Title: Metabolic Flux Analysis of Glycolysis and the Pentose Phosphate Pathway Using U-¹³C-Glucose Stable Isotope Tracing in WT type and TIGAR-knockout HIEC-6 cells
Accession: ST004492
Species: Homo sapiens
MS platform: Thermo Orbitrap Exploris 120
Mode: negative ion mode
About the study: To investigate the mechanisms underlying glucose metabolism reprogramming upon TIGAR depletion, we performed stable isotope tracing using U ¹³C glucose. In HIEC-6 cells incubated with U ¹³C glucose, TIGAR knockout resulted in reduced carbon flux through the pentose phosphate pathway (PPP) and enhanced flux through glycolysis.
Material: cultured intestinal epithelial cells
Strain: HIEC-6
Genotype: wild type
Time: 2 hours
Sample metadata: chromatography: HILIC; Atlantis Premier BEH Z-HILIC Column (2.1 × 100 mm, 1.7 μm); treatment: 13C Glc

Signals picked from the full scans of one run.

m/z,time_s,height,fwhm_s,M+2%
375.9353,239,2.2e5,1,-
647.1071,239,1.4e6,1,-
649.0094,239,1.3e6,3,-
731.0125,239,1.3e6,1,-
567.0066,239,1.1e6,1,-
562.9878,239,1.0e6,2,-
645.9888,239,8.9e5,2,-
485.0033,239,5.2e5,1,-
427.0187,239,5.2e5,1,-
482.9797,239,4.6e5,1,-
345.0155,239,3.6e5,1,-
563.9862,239,1.6e6,2,-
127.0013,239,1.2e6,5,-
398.9821,239,9.0e5,3,-
904.0087,239,7.6e5,2,-
644.9911,239,6.9e5,2,-
283.0286,239,6.1e5,2,-
171.0275,239,3.5e5,1,-
373.0105,240,1.3e6,7,-
223.0271,240,1.1e6,2,-
96.7569,240,4.7e5,1,-
701.0226,240,1.6e6,9,-
937.0030,240,1.3e6,4,-
200.9726,240,1.1e6,6,-
387.0484,240,9.0e5,1,-
76.2560,240,6.8e5,1,-
446.9817,240,1.8e6,3,-
202.0743,240,1.4e6,10,-
305.0382,240,9.7e5,3,-
962.5514,240,8.9e5,5,-
445.9880,240,1.0e6,2,-
158.2599,240,8.4e5,11,-
306.0202,240,6.9e5,2,-
879.5465,240,6.6e5,2,-
106.7838,241,1.7e6,5,-
990.0259,241,1.3e6,2,-
142.0185,241,9.3e5,10,-
96.7570,241,8.2e5,3,-
783.0262,241,5.9e5,2,-
455.0137,241,1.7e6,4,-
619.0194,241,1.6e6,5,-
949.0247,241,1.2e6,3,-
387.0046,241,1.0e6,6,-
224.0266,241,7.1e5,4,-
1043.5518,241,1.2e6,3,-
774.9945,242,1.2e6,4,-
117.2580,242,6.5e5,5,-
921.0482,242,1.3e6,6,-
137.7590,242,8.3e5,10,-
76.2560,242,8.0e5,4,-
633.0077,242,1.7e6,9,-
800.0490,242,1.7e6,6,-
390.0337,242,1.2e6,8,-
1003.5530,242,1.2e6,4,-
891.0255,242,1.1e6,5,-
563.9857,242,7.7e5,2,-
178.7610,242,7.4e5,8,-
607.1220,243,1.1e6,4,-
106.8953,243,6.1e5,4,-
715.0796,243,1.8e6,5,-
472.0370,243,1.1e6,13,-
288.0135,243,9.6e5,2,-
370.0166,244,1.8e6,2,-
780.0315,244,1.7e6,2,-
1016.5618,244,9.7e5,2,-
649.0094,244,6.8e5,2,-
97.7837,244,6.2e5,6,-
909.0741,244,1.2e6,2,-
944.0371,244,1.1e6,2,-
862.0340,244,1.1e6,2,-
607.1109,244,9.6e5,11,-
882.0529,244,9.2e5,7,-
932.5280,244,1.0e6,7,-
879.5460,244,1.0e6,4,-
88.6722,245,1.0e6,10,-
306.0206,245,8.2e5,2,-
645.9887,245,7.6e5,5,-
469.0115,246,1.5e6,13,-
97.6723,246,1.8e6,7,-
551.0102,246,1.6e6,5,-
591.0246,246,6.5e5,11,-
319.0947,246,5.6e5,4,-
1003.0513,246,1.8e6,4,-
822.0059,246,1.1e6,7,-
740.0029,246,9.2e5,5,-
932.0268,247,1.6e6,6,-
141.0228,247,1.1e6,2,-
124.0016,247,6.9e5,4,-
203.0741,247,7.4e5,8,-
159.9392,247,5.6e5,2,-
1014.5313,247,1.5e6,8,-
141.0604,247,5.2e5,2,-
938.0812,247,1.2e6,4,-
904.0087,247,1.1e6,8,-
127.0013,247,1.1e6,10,-
649.0095,247,8.9e5,2,-
854.9997,247,8.5e5,4,-
882.0526,247,6.1e5,3,-
74.0247,248,1.6e6,4,-
529.0697,248,1.4e6,2,-
